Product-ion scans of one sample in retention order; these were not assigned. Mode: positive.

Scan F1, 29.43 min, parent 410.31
194.43 ... 8.2
249.65 ... 6.2
261.56 ... 7.4
297.80 ... 24.0
305.23 ... 7.4
306.32 ... 97.9
307.03 ... 16.1
313.48 ... 19.0
353.74 ... 33.4
354.59 ... 22.1
357.31 ... 7.0
360.25 ... 19.2
361.65 ... 54.4
362.46 ... 100.0
369.29 ... 36.6
370.56 ... 15.3
384.75 ... 12.7
408.66 ... 14.0

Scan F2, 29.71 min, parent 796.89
498.08 ... 16.3
601.91 ... 18.2
640.55 ... 12.3
701.53 ... 2.4
709.65 ... 36.2
779.13 ... 6.1
796.59 ... 100.0

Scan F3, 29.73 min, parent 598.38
242.13 ... 4.3
298.48 ... 22.8
354.75 ... 22.7
361.96 ... 6.6
402.29 ... 5.6
402.93 ... 5.6
410.34 ... 18.8
411.19 ... 15.5
418.16 ... 6.9
484.90 ... 7.1
485.57 ... 20.5
540.91 ... 4.4
541.69 ... 100.0
579.02 ... 10.0
580.01 ... 13.3
580.94 ... 6.1
595.43 ... 4.5
598.26 ... 12.0

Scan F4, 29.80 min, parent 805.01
413.00 ... 100.0
413.99 ... 81.7
606.21 ... 5.1

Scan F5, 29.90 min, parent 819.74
348.17 ... 14.8
404.51 ... 51.0
412.57 ... 10.4
476.02 ... 13.3
492.91 ... 15.1
521.03 ... 13.1
573.92 ... 20.5
585.31 ... 20.9
591.22 ... 12.8
623.86 ... 32.9
624.54 ... 5.7
625.70 ... 30.1
631.27 ... 3.8
638.33 ... 13.5
713.47 ... 17.4
760.24 ... 41.7
819.80 ... 100.0

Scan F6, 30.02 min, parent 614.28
201.85 ... 28.5
216.71 ... 29.0
278.73 ... 41.6
316.45 ... 30.7
371.45 ... 44.7
386.86 ... 46.0
390.65 ... 59.8
419.77 ... 28.4
437.74 ... 26.7
462.90 ... 61.7
464.33 ... 40.0
498.60 ... 44.9
501.51 ... 47.0
556.65 ... 41.7
557.98 ... 42.7
568.85 ... 100.0
610.89 ... 38.5
611.90 ... 57.5

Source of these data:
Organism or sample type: Pseudomonas aeruginosa
Mass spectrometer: LCQ Advantage
Run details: strain: PA14; treatment: taurolithocholic acid (TLCA)
Dataset: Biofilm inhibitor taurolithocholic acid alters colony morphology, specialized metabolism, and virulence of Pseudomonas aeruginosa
